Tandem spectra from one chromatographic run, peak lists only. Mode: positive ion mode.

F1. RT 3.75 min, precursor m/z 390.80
112.50:35 148.85:999 165.46:25 166.64:555 260.33:180 278.60:789 362.30:33

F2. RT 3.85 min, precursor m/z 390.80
148.89:999 165.85:34 166.68:438 257.61:26 258.91:32 260.39:178 277.73:58 278.65:759

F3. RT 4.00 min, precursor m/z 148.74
72.48:153 80.87:50 85.48:27 99.98:63 104.55:47 106.86:44 116.58:619 120.86:285 130.94:105 134.37:607 148.85:999

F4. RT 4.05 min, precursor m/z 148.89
58.65:41 72.69:351 99.76:115 110.67:127 116.57:779 120.60:121 129.69:97 130.90:126 131.95:348 133.62:182 134.53:999 138.62:29 148.75:583

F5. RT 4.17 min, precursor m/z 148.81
72.61:147 115.96:65 116.61:999 120.76:140 127.51:50 129.65:93 130.77:112 133.44:195 134.36:314 138.53:54 148.71:461

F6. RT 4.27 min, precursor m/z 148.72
72.69:74 87.86:109 102.04:74 116.42:999 120.71:85 122.77:38 129.72:83 130.68:141 133.71:141 134.49:163 138.33:36 148.83:143

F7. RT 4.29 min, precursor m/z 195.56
88.46:46 132.78:64 134.10:95 134.78:112 161.55:76 162.59:274 163.60:999 166.72:59 167.47:67 174.82:49 177.10:118 177.76:69 180.61:247 181.39:98

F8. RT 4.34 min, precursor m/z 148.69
78.76:80 80.73:51 89.60:25 104.73:60 115.78:63 116.57:999 120.82:104 129.64:144 130.58:45 133.53:25 134.39:735 148.89:281

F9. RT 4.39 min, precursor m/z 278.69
148.97:938 166.71:753 186.82:34 203.64:73 204.50:999 207.22:241 222.80:77 232.38:138 234.17:44 242.72:132 246.89:97 250.99:137 260.89:46 264.45:88

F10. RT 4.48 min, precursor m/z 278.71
144.32:174 148.71:215 166.50:535 204.53:999 217.03:42 220.68:49 245.69:75 246.36:77 248.64:195 256.31:109 259.76:125 263.83:86 266.46:84 278.59:270

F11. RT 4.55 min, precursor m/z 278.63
148.78:376 156.82:109 166.65:140 180.80:105 203.71:178 204.53:999 248.31:271 250.79:149 260.07:336 260.75:36 264.21:123 269.21:114

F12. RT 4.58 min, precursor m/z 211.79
104.75:154 131.76:225 136.50:153 140.72:154 148.93:999 166.69:195 178.65:120 181.71:176 184.76:160 192.89:385 193.55:211 194.63:317 197.53:331 212.09:764

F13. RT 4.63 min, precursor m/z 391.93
112.51:78 148.88:999 149.78:87 165.86:22 166.66:512 258.93:23 260.38:350 278.00:89 278.68:905 279.65:42

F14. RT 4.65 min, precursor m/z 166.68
104.64:758 106.80:151 119.74:681 120.72:638 122.55:457 123.75:160 134.75:456 137.84:185 148.71:629 149.92:160 151.45:281 152.41:999 159.19:330 166.61:820

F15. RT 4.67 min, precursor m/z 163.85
80.94:145 88.85:212 106.65:344 116.66:280 117.60:287 120.78:154 131.67:524 133.57:999 144.87:266 145.58:153 146.44:140 149.43:743 153.28:405 163.74:615

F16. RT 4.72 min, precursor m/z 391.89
112.28:37 148.89:998 166.66:499 258.44:29 260.29:372 278.61:999 279.74:32

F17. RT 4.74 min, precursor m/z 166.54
94.29:354 104.78:358 121.80:98 123.70:150 132.65:349 133.48:136 134.70:391 135.75:131 146.81:74 148.76:999 150.70:216 151.53:476 152.52:650 166.61:955

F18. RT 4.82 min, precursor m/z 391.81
112.50:51 148.89:942 149.94:27 166.64:629 258.91:31 259.91:88 260.52:289 277.74:23 278.61:999

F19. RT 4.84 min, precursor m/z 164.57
89.72:65 104.50:73 117.66:102 120.40:38 131.61:470 132.66:999 133.58:902 134.35:104 135.40:37 136.76:289 145.85:38 146.80:136 149.42:764 150.45:810

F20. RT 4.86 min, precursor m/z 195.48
132.54:70 148.66:61 150.73:47 162.78:999 163.67:242 166.46:96 168.48:28 176.88:114 178.78:52 180.17:658 181.62:81 195.09:252

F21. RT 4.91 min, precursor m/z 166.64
83.68:130 94.53:101 104.76:395 105.71:113 119.89:681 120.71:416 122.53:159 124.95:128 134.60:390 148.83:987 152.56:999 154.11:72 166.84:526

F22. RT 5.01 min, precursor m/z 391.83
112.10:25 148.89:999 166.00:43 166.67:409 258.81:41 259.72:101 260.41:328 278.60:817 279.72:44

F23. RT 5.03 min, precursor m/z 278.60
148.77:999 166.65:346 204.42:750 205.24:80 222.56:224 233.33:247 234.71:69 238.29:123 247.17:144 249.42:220 250.65:152 259.96:128 263.56:240 270.64:155

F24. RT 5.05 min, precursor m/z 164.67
89.59:119 101.27:87 104.79:256 119.51:128 120.74:260 129.93:54 131.74:306 132.70:999 133.76:399 134.82:53 146.15:177 149.46:578 150.47:374 164.91:155

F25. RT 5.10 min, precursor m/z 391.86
112.47:30 148.87:999 149.93:33 166.65:487 259.60:23 260.35:255 277.82:23 278.64:926 279.67:39

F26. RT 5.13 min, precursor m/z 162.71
99.08:84 100.72:250 104.84:204 106.68:187 116.49:76 118.66:298 126.59:39 129.77:37 130.69:982 134.39:99 136.50:58 144.63:267 148.31:999 162.82:779

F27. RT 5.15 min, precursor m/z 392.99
113.53:40 148.93:999 149.86:530 151.08:21 166.54:470 167.56:179 168.51:47 260.28:230 261.47:203 262.29:32 278.65:645 279.63:929 280.74:188 393.08:62

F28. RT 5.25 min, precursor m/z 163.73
88.78:204 105.65:140 106.58:454 117.51:227 118.60:171 119.70:295 120.63:248 130.65:619 131.62:319 133.43:792 134.78:154 148.46:355 149.44:999 163.95:373

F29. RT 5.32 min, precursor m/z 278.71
148.74:246 166.51:326 203.56:64 204.57:999 222.89:84 241.40:222 242.55:371 263.49:82 271.08:142

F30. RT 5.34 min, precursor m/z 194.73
88.79:52 93.92:51 124.75:40 132.90:80 138.79:33 148.34:34 161.59:673 162.70:537 166.81:32 173.72:78 179.50:999 180.35:122 192.51:54 194.76:116

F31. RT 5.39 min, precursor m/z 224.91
152.66:149 164.82:398 177.60:340 178.77:415 180.57:959 188.67:240 190.84:74 191.74:158 194.99:358 196.59:63 205.76:281 206.96:882 220.20:155 225.07:999

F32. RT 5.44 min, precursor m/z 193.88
147.11:23 160.84:91 161.59:747 164.63:74 176.56:126 178.88:256 179.58:999 182.21:22 187.31:130 193.87:123

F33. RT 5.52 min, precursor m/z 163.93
106.75:256 118.35:53 119.60:154 120.74:186 131.65:515 132.68:115 133.58:615 134.56:127 135.92:102 138.62:73 145.62:82 149.56:999 150.60:79 163.83:353

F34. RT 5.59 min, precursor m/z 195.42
83.64:49 106.52:63 122.93:148 131.84:47 138.57:91 148.87:110 162.65:999 163.59:242 170.77:146 176.36:205 177.03:154 178.54:107 180.47:568 192.44:66

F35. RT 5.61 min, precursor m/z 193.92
104.78:70 148.97:62 160.64:28 161.59:753 174.91:48 176.37:34 178.39:62 179.46:999 180.52:41 193.98:55

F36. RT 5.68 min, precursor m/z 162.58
89.43:80 104.93:197 106.68:473 118.64:490 129.61:161 130.51:722 131.83:200 133.64:535 134.49:287 144.68:303 146.85:166 148.07:579 149.06:54 162.79:999

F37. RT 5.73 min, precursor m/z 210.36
108.66:160 120.90:87 122.64:501 124.36:235 149.02:511 164.65:467 166.65:265 177.41:710 181.20:157 182.64:542 183.61:162 192.31:586 195.40:999 205.58:483

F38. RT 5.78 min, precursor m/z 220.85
126.57:145 148.88:51 160.86:144 187.52:161 188.68:124 191.38:317 192.68:999 196.68:43 202.57:280 204.03:89 205.80:52 206.63:100

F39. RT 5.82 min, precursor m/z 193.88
84.78:130 89.79:34 100.68:22 132.17:25 133.61:108 134.84:153 135.90:64 146.83:33 161.57:999 176.58:158 177.48:100 178.50:106 179.50:788 193.62:36

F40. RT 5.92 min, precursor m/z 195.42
88.71:102 110.91:28 123.03:39 132.80:29 150.84:94 162.53:999 163.67:230 166.60:271 167.46:70 176.78:192 180.42:326 181.31:200 187.69:36

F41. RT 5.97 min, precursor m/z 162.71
58.65:196 88.44:133 104.77:354 106.45:679 118.47:284 129.59:133 131.69:160 134.62:160 140.79:123 143.74:299 144.68:129 145.51:168 148.42:495 162.78:999

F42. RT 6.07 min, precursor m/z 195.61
149.92:54 161.31:22 162.79:347 163.61:999 166.58:297 173.12:54 175.99:22 176.97:168 178.89:59 180.62:234 181.55:350 188.07:51 195.57:67

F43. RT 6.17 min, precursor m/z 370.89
128.71:87 135.91:46 240.25:34 295.86:211 298.80:33 317.04:96 323.29:33 326.32:107 341.30:69 354.79:999 356.00:36 370.71:101

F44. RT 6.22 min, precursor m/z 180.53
107.90:60 119.40:88 120.90:36 121.98:116 122.86:241 135.83:22 138.78:49 147.43:58 148.36:181 149.31:77 151.61:126 152.55:135 162.68:999 165.67:54

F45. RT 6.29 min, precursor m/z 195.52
106.72:86 122.75:196 136.81:92 148.81:107 149.64:116 161.46:106 162.77:669 163.63:999 166.78:218 176.80:247 177.93:161 180.26:346 181.43:426 195.70:353

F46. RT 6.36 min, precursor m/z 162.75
69.66:104 88.55:100 92.78:77 100.53:45 104.77:104 106.52:357 118.68:165 120.75:72 123.69:52 130.66:387 132.80:24 144.73:146 148.17:423 162.80:999

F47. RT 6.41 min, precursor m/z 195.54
88.65:232 121.47:106 134.38:151 138.76:182 161.95:267 162.77:478 163.63:999 167.00:50 176.52:184 178.96:83 180.08:191 181.39:543 188.93:424 195.80:72

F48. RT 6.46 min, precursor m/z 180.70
104.54:109 119.14:238 120.00:34 122.75:134 134.54:116 147.50:41 148.47:373 149.17:202 150.53:94 162.59:999 163.62:48 166.70:124 178.89:155 180.66:377

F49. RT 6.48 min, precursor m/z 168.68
58.58:51 84.84:129 94.90:54 106.77:45 108.79:56 122.08:67 122.70:94 124.11:43 125.58:57 136.79:190 149.84:59 150.66:999 154.50:133 168.83:302

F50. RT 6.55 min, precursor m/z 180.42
104.55:101 120.74:59 122.32:202 122.98:77 147.54:128 148.57:427 149.60:165 152.59:273 162.71:999 163.88:52 165.42:168 166.57:445

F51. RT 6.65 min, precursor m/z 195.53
87.51:47 88.71:76 120.93:171 132.44:99 134.36:70 149.42:146 152.74:93 162.65:604 163.52:999 166.84:61 176.40:302 179.20:43 180.44:464 181.38:426

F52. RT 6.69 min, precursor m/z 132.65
72.74:213 74.79:247 84.63:154 85.81:450 86.83:221 88.82:194 90.66:118 100.59:811 104.66:80 114.66:247 117.46:107 118.48:999 132.49:380

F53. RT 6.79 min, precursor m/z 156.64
57.66:119 76.40:215 80.86:373 83.80:53 99.08:211 111.76:334 128.76:490 138.78:999 147.73:258 156.82:626

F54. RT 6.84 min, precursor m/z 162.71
88.87:159 104.74:254 106.63:809 117.95:267 118.75:188 129.58:139 130.73:224 134.55:110 143.91:211 144.84:141 145.82:121 147.89:603 148.75:94 162.86:999

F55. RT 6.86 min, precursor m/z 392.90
148.85:999 149.90:318 150.60:98 166.56:328 167.65:235 259.68:83 260.66:180 261.49:357 278.66:554 279.66:770 280.57:106 285.94:34 335.33:60 392.89:36

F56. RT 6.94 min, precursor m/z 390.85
112.50:43 148.87:999 166.00:23 166.68:454 260.29:199 278.63:657

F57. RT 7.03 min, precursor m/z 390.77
112.56:51 148.87:999 166.07:27 166.67:416 259.80:33 260.46:173 278.60:660

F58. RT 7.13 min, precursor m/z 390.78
112.52:55 148.88:999 166.69:478 259.09:25 260.28:139 278.65:709

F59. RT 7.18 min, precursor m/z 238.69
118.60:69 122.96:144 148.29:114 162.71:999 176.66:88 192.19:170 194.75:66 197.90:106 202.81:174 210.72:141 211.55:91 221.05:50 223.49:214 238.66:63

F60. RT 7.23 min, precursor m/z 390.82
112.08:24 148.84:999 165.94:40 166.64:452 260.17:138 277.43:26 278.04:24 278.67:734

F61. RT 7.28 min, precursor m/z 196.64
106.90:23 112.92:59 160.34:51 163.06:29 163.68:999 164.65:201 178.22:104 180.65:51 181.41:508 182.30:102 187.19:24 196.75:230

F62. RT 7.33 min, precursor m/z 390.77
112.51:25 148.87:999 166.66:619 260.31:272 278.67:614

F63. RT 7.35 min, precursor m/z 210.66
85.86:92 118.84:69 134.66:48 147.72:230 148.87:999 164.88:87 166.79:305 167.98:78 183.25:303 192.96:117 193.79:81 196.52:66 208.72:97 210.56:106

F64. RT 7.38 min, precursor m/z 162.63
80.93:81 88.64:188 104.29:105 106.87:206 118.59:915 125.77:238 129.51:114 130.84:325 133.12:77 144.68:344 148.57:269 149.53:267 160.98:194 162.81:999

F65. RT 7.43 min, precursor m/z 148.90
72.80:47 84.70:77 92.85:52 101.48:79 112.16:78 114.74:71 116.56:999 120.88:165 130.78:367 131.87:88 134.01:269 134.69:230 147.24:41 148.89:915

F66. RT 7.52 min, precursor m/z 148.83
72.49:253 75.70:72 84.86:41 102.24:147 107.77:36 115.64:44 116.61:999 120.49:112 129.81:112 130.80:280 133.15:220 134.40:632 138.51:51 148.81:996

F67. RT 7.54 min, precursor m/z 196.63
140.46:31 163.60:999 164.59:119 175.97:69 178.29:27 178.96:98 181.27:696 182.42:71 196.98:95

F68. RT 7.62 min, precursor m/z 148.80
99.35:27 105.82:51 106.73:37 115.97:88 116.63:999 120.76:143 129.81:51 130.73:134 131.90:34 134.32:433 148.82:704

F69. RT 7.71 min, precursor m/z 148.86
58.40:89 87.76:112 115.92:267 116.57:999 120.39:71 129.77:76 130.54:33 131.60:102 132.68:57 134.49:621 138.46:65 148.84:894

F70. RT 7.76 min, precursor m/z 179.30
104.73:999 132.86:223 133.61:26 134.48:61 136.05:71 137.70:52 147.54:83 148.45:88 149.37:413 150.72:426 151.81:159 164.48:174 168.74:184

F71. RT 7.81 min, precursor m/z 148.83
72.53:28 84.65:33 89.58:62 102.40:59 104.63:139 115.30:26 116.57:733 118.17:54 129.74:39 130.72:137 131.94:62 134.38:415 145.46:42 148.84:999

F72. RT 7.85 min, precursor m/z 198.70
68.80:102 82.14:85 137.65:112 152.77:225 157.04:166 162.94:440 166.60:999 169.10:218 179.82:245 180.76:310 182.76:213 184.31:330 188.63:185 198.77:209

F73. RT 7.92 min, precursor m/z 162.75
67.50:105 104.66:122 106.66:368 115.54:191 116.57:275 118.61:236 130.35:234 131.55:145 133.19:206 135.01:191 144.45:153 148.33:366 149.47:253 162.83:999

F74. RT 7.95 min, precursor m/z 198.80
110.50:195 114.56:71 150.94:192 155.76:93 162.77:401 166.51:999 174.28:112 179.11:153 180.76:560 181.43:86 183.70:322 184.69:203 191.53:74 196.83:207

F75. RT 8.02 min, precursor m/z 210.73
70.63:185 108.44:284 124.67:280 142.88:300 148.91:983 150.71:396 166.66:867 177.62:618 182.81:153 185.88:171 192.66:587 196.67:220 198.51:361 211.06:999

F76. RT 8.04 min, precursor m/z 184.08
97.12:47 104.63:74 106.55:130 126.01:160 135.15:81 141.88:35 151.86:105 154.54:999 155.71:781 156.80:36 164.79:78 166.00:165 169.44:55 170.32:158

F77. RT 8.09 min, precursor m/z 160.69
90.55:211 102.53:152 116.66:270 127.17:150 128.68:339 136.61:41 141.89:280 142.87:897 143.78:139 160.65:999

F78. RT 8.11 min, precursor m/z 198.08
109.70:149 118.50:197 165.41:999 166.62:220 169.74:243 179.47:238 180.76:281

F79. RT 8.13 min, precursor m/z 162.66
56.66:104 82.70:157 88.62:97 99.31:123 104.70:295 106.65:587 118.61:492 130.66:698 131.59:181 132.73:57 144.91:310 148.39:470 149.54:48 162.76:999

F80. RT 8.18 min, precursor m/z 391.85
112.57:35 148.88:999 166.67:452 260.24:384 278.63:853 279.72:32

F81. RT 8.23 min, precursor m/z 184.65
82.79:71 93.11:147 110.89:58 138.98:195 139.82:60 154.42:239 155.65:999 156.43:215 157.29:111 166.75:459 169.48:99 170.42:122 172.61:93 184.80:411

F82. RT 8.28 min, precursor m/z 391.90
112.61:43 148.88:999 165.96:23 166.65:519 259.39:40 260.38:424 277.67:28 278.63:996 279.72:39

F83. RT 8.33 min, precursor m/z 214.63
102.12:65 146.60:154 152.95:84 154.48:86 157.62:999 167.94:64 170.44:80 178.86:77 180.78:46 182.05:280 183.05:180 195.80:238 196.45:52 205.72:63

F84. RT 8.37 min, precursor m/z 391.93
112.42:52 148.88:999 166.64:561 259.34:22 260.34:385 277.84:47 278.64:946 279.70:39

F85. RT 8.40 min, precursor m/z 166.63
80.81:114 104.77:586 108.67:170 120.76:79 122.09:53 133.71:81 134.61:279 135.38:83 148.51:999 149.98:131 151.27:104 152.36:309 164.38:120 166.58:218

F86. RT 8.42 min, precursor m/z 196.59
122.47:23 162.89:43 163.61:999 164.61:48 168.71:26 178.79:42 180.17:132 181.40:260 196.91:73

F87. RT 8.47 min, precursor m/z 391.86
112.54:74 148.88:999 149.99:29 166.67:487 259.83:74 260.48:234 277.83:28 278.66:852 279.57:24

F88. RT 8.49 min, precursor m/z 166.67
71.90:52 74.46:131 104.82:465 106.35:55 120.33:266 122.78:220 133.61:148 134.40:275 148.80:999 151.39:245 152.50:606 155.66:129 166.78:182

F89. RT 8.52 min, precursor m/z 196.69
89.73:68 112.38:107 150.98:160 160.71:91 163.48:999 164.64:339 177.76:112 178.62:361 179.38:262 180.46:163 181.46:720 182.38:151 194.61:99 197.08:168

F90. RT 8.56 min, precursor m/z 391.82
112.58:56 148.90:999 166.63:545 259.06:48 259.99:225 260.61:159 278.62:879 279.58:22

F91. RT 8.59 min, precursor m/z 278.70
148.90:999 166.60:375 178.14:47 195.60:52 203.46:181 204.50:502 232.69:372 234.19:161 243.73:293 260.59:237 263.35:46 264.38:347 266.42:187

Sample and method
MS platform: LCQ Advantage
Treatment: untreated
Run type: medium control
Project: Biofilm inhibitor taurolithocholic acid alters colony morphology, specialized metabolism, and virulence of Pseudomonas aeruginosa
